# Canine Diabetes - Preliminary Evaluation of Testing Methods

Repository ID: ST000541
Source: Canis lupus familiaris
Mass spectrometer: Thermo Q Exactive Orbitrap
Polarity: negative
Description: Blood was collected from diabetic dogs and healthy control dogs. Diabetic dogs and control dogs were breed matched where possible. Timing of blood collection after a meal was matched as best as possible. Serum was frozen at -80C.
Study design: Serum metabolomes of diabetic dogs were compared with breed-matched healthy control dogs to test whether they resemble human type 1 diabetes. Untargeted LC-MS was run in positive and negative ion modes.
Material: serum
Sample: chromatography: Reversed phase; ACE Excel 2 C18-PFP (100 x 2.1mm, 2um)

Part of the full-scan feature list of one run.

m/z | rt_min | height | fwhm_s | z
89.0748 | 4.53 | 1.3e5 | 1 | -
88.8988 | 4.53 | 1.2e5 | 2 | -
88.9005 | 4.54 | 1.1e5 | 2 | -
89.0098 | 4.56 | 2.3e5 | 5 | -
100.9879 | 4.59 | 1.3e5 | 2 | -
160.8420 | 4.66 | 3.3e5 | 14 | -
131.0350 | 4.66 | 3.9e5 | 5 | 1
100.9879 | 4.66 | 1.6e5 | 24 | -
162.8391 | 4.67 | 3.2e5 | 12 | -
132.9950 | 4.68 | 1.0e5 | 47 | -
382.0989 | 4.68 | 3.1e5 | 8 | -
232.9744 | 4.68 | 2.4e5 | 88 | -
88.8992 | 4.71 | 1.3e5 | 2 | -
164.8360 | 4.71 | 1.0e5 | 10 | -
89.0750 | 4.72 | 1.9e5 | 3 | -
88.9014 | 4.72 | 1.2e5 | 2 | -
88.9667 | 4.74 | 1.9e5 | 2 | -
216.9300 | 4.75 | 1.6e5 | 118 | -
89.0767 | 4.75 | 8.7e4 | 2 | -
89.0097 | 4.79 | 2.4e5 | 11 | -
240.9278 | 4.79 | 1.5e5 | 115 | -
89.0747 | 4.79 | 1.3e5 | 2 | -
88.8992 | 4.79 | 1.1e5 | 1 | -
89.0764 | 4.80 | 9.9e4 | 3 | -
88.9654 | 4.84 | 2.5e5 | 15 | -
89.0105 | 4.87 | 1.8e5 | 2 | -
88.8992 | 4.88 | 8.7e4 | 6 | -
92.0067 | 4.88 | 1.8e5 | 22 | -
117.0557 | 4.88 | 2.2e5 | 7 | -
89.0752 | 4.90 | 1.4e5 | 2 | -
232.0283 | 4.91 | 8.6e4 | 6 | -
240.9105 | 4.93 | 9.6e4 | 106 | -
88.9011 | 4.95 | 8.6e4 | 5 | -
186.9649 | 4.97 | 2.3e5 | 122 | -
89.0097 | 4.98 | 2.3e5 | 6 | -
262.9356 | 5.01 | 5.1e5 | 139 | -
418.9029 | 5.01 | 2.1e5 | 115 | -
88.8994 | 5.02 | 1.3e5 | 4 | -
89.0748 | 5.02 | 1.6e5 | 2 | -
100.9879 | 5.02 | 1.6e5 | 2 | -
172.9405 | 5.03 | 2.8e5 | 155 | -
88.9014 | 5.03 | 1.1e5 | 2 | -
218.9458 | 5.03 | 5.3e5 | 277 | -
88.9653 | 5.07 | 2.0e5 | 2 | -
203.0561 | 5.08 | 1.1e5 | 6 | 1
222.9471 | 5.10 | 9.6e4 | 121 | -
100.9879 | 5.13 | 1.5e5 | 6 | -
228.9600 | 5.18 | 4.0e5 | 120 | -
312.9425 | 5.19 | 3.4e5 | 124 | -
100.9879 | 5.20 | 1.6e5 | 10 | -
89.0750 | 5.26 | 1.7e5 | 3 | -
88.9010 | 5.27 | 1.3e5 | 1 | -
89.0096 | 5.28 | 2.4e5 | 20 | -
88.8991 | 5.28 | 1.4e5 | 3 | -
235.0822 | 5.33 | 3.7e5 | 7 | 1
100.9879 | 5.35 | 1.5e5 | 4 | -
89.0749 | 5.37 | 1.6e5 | 4 | -
134.9938 | 5.37 | 3.0e5 | 271 | -
88.8992 | 5.40 | 1.6e5 | 1 | -
88.9654 | 5.40 | 2.5e5 | 4 | -
89.0767 | 5.40 | 1.1e5 | 1 | -
89.0096 | 5.42 | 2.3e5 | 7 | -
89.0751 | 5.45 | 1.3e5 | 1 | -
178.9577 | 5.49 | 8.9e4 | 121 | -
92.0067 | 5.50 | 1.8e5 | 31 | -
89.0751 | 5.50 | 8.7e4 | 2 | -
89.0096 | 5.51 | 2.3e5 | 13 | -
100.9879 | 5.53 | 1.7e5 | 17 | -
88.8988 | 5.59 | 1.3e5 | 2 | -
89.0752 | 5.59 | 1.4e5 | 4 | -
88.9011 | 5.60 | 8.6e4 | 2 | -
284.9175 | 5.63 | 8.4e4 | 115 | -
312.0950 | 5.65 | 4.6e5 | 6 | -
302.0660 | 5.66 | 1.9e5 | 6 | -
100.9879 | 5.67 | 1.4e5 | 8 | -
134.0472 | 5.67 | 9.5e4 | 6 | -
88.9658 | 5.70 | 2.1e5 | 1 | -
117.0557 | 5.75 | 5.5e5 | 6 | 1
88.8990 | 5.75 | 1.2e5 | 1 | -
89.0749 | 5.76 | 1.1e5 | 3 | -
88.8989 | 5.82 | 1.1e5 | 3 | -
89.0753 | 5.83 | 1.2e5 | 3 | -
288.0522 | 5.83 | 8.6e4 | 6 | -
92.0067 | 5.85 | 1.7e5 | 4 | -
245.1141 | 5.85 | 9.1e4 | 5 | 1
100.9879 | 5.87 | 1.3e5 | 5 | -
100.9879 | 5.90 | 1.1e5 | 4 | -
92.0251 | 5.90 | 1.0e5 | 10 | -
88.8990 | 5.92 | 9.3e4 | 2 | -
89.0752 | 5.92 | 1.3e5 | 2 | -
88.9011 | 5.93 | 8.4e4 | 1 | -
160.8420 | 5.93 | 3.4e5 | 20 | -
162.8391 | 5.93 | 3.1e5 | 18 | 1
155.0185 | 5.93 | 1.2e5 | 10 | -
92.0250 | 5.95 | 1.2e5 | 2 | -
100.9879 | 5.96 | 8.6e4 | 2 | -
185.0431 | 5.96 | 2.0e5 | 5 | 1
154.0264 | 5.97 | 1.2e5 | 11 | -
316.0784 | 5.97 | 9.6e4 | 3 | -
187.1088 | 5.98 | 1.0e5 | 3 | -
92.0066 | 5.99 | 1.8e5 | 7 | -
92.0250 | 5.99 | 1.4e5 | 4 | -
264.0909 | 6.00 | 8.6e4 | 3 | -
92.0066 | 6.00 | 1.6e5 | 2 | -
89.0750 | 6.03 | 9.3e4 | 2 | -
88.9652 | 6.05 | 1.7e5 | 2 | -
92.0250 | 6.06 | 1.5e5 | 3 | -
92.0066 | 6.07 | 1.7e5 | 3 | -
246.0731 | 6.07 | 1.5e5 | 2 | 1
201.0151 | 6.07 | 9.4e4 | 35 | -
100.9879 | 6.09 | 8.7e4 | 15 | -
131.0350 | 6.09 | 2.4e5 | 4 | -
379.0507 | 6.10 | 5.6e5 | 3 | 1
269.0892 | 6.10 | 3.8e5 | 3 | 1
325.0321 | 6.10 | 2.5e5 | 3 | 1
571.1304 | 6.10 | 1.4e5 | 2 | 1
441.0211 | 6.10 | 9.5e4 | 3 | -
557.1362 | 6.10 | 4.6e5 | 2 | 1
397.0312 | 6.10 | 3.7e5 | 3 | 1
625.1539 | 6.10 | 2.5e5 | 2 | 1
365.0506 | 6.10 | 1.9e5 | 3 | 1
381.0673 | 6.10 | 1.9e5 | 3 | 1
368.0846 | 6.10 | 1.8e5 | 2 | 1
803.2348 | 6.10 | 1.6e5 | 1 | 1
311.0630 | 6.10 | 1.4e5 | 2 | 1
403.0481 | 6.10 | 1.4e5 | 4 | -
619.1063 | 6.10 | 1.3e5 | 2 | 1
158.0094 | 6.10 | 1.1e5 | 38 | -
403.0743 | 6.10 | 8.9e4 | 2 | 1
413.0032 | 6.10 | 8.3e4 | 3 | -
148.0252 | 6.10 | 1.5e5 | 54 | -
327.0294 | 6.11 | 8.2e4 | 3 | -
92.0067 | 6.11 | 1.9e5 | 6 | -
146.0097 | 6.11 | 1.2e5 | 51 | -
115.0149 | 6.11 | 9.0e4 | 87 | -
115.9990 | 6.11 | 8.9e4 | 56 | -
155.0099 | 6.11 | 9.9e4 | 36 | -
92.0250 | 6.12 | 1.7e5 | 4 | -
298.9168 | 6.15 | 1.4e5 | 6 | 1
112.0040 | 6.16 | 1.9e5 | 66 | -
92.0250 | 6.16 | 1.9e5 | 2 | -
160.0256 | 6.16 | 9.5e4 | 13 | -
146.9612 | 6.17 | 3.0e5 | 199 | -
237.0878 | 6.18 | 1.0e5 | 3 | 1
92.0067 | 6.19 | 1.7e5 | 2 | -
181.0368 | 6.19 | 1.2e5 | 3 | -
89.0750 | 6.19 | 1.0e5 | 4 | -
88.8992 | 6.19 | 1.0e5 | 3 | -
159.0663 | 6.21 | 2.2e5 | 3 | 1
169.0983 | 6.21 | 1.5e5 | 4 | -
162.0232 | 6.21 | 1.4e5 | 2 | -
142.0874 | 6.21 | 1.0e5 | 4 | -
92.0067 | 6.22 | 1.7e5 | 1 | -
142.0146 | 6.22 | 1.1e5 | 48 | -
118.0146 | 6.23 | 2.1e5 | 87 | -
92.0250 | 6.23 | 2.0e5 | 5 | -
103.0147 | 6.23 | 1.5e5 | 95 | -
350.0718 | 6.23 | 4.1e5 | 2 | 1
394.0613 | 6.23 | 9.9e4 | 2 | 1
418.0856 | 6.23 | 8.8e4 | 2 | -
318.0609 | 6.23 | 4.2e5 | 2 | 1
601.1529 | 6.23 | 8.8e4 | 2 | 1
130.0146 | 6.24 | 6.1e5 | 61 | -
170.0918 | 6.24 | 3.9e5 | 3 | 1
138.0309 | 6.24 | 2.4e5 | 8 | 1
132.0303 | 6.24 | 1.7e5 | 77 | -
316.0672 | 6.24 | 1.4e5 | 3 | 1
117.0193 | 6.24 | 1.0e5 | 6 | -
215.0319 | 6.24 | 9.6e4 | 7 | -
188.9863 | 6.24 | 3.1e5 | 6 | 1
132.9951 | 6.24 | 1.7e5 | 3 | -
294.0297 | 6.25 | 5.3e5 | 4 | 1
300.0471 | 6.25 | 1.8e5 | 4 | 1
180.0666 | 6.25 | 1.4e5 | 3 | 1
238.0792 | 6.25 | 9.2e4 | 3 | -
103.0035 | 6.25 | 3.8e5 | 63 | -
114.0196 | 6.25 | 3.0e5 | 80 | -
97.0040 | 6.25 | 2.7e5 | 4 | -
75.0082 | 6.25 | 1.9e5 | 50 | -
148.9546 | 6.25 | 1.4e5 | 6 | -
362.0171 | 6.25 | 1.3e5 | 4 | 1
144.0303 | 6.25 | 1.1e5 | 61 | -
187.0360 | 6.25 | 9.6e4 | 51 | -
218.9968 | 6.26 | 4.7e5 | 5 | 1
310.0020 | 6.26 | 1.4e5 | 4 | 1
96.0088 | 6.26 | 1.1e5 | 26 | -
338.0195 | 6.26 | 9.0e4 | 4 | -
169.0255 | 6.27 | 1.4e5 | 57 | -
246.0981 | 6.29 | 1.2e5 | 2 | 1
92.0250 | 6.30 | 2.1e5 | 4 | -
203.0020 | 6.30 | 1.4e5 | 6 | 1
146.9466 | 6.31 | 1.7e5 | 184 | -
305.0543 | 6.31 | 1.3e5 | 2 | 1
92.0250 | 6.32 | 2.0e5 | 2 | 1
315.0834 | 6.32 | 1.7e5 | 2 | 1
137.0357 | 6.32 | 1.6e5 | 74 | 1
139.0150 | 6.32 | 1.1e5 | 63 | -
92.0067 | 6.33 | 1.8e5 | 8 | -
206.9968 | 6.35 | 3.8e5 | 5 | 1
290.0548 | 6.35 | 3.7e5 | 2 | 1
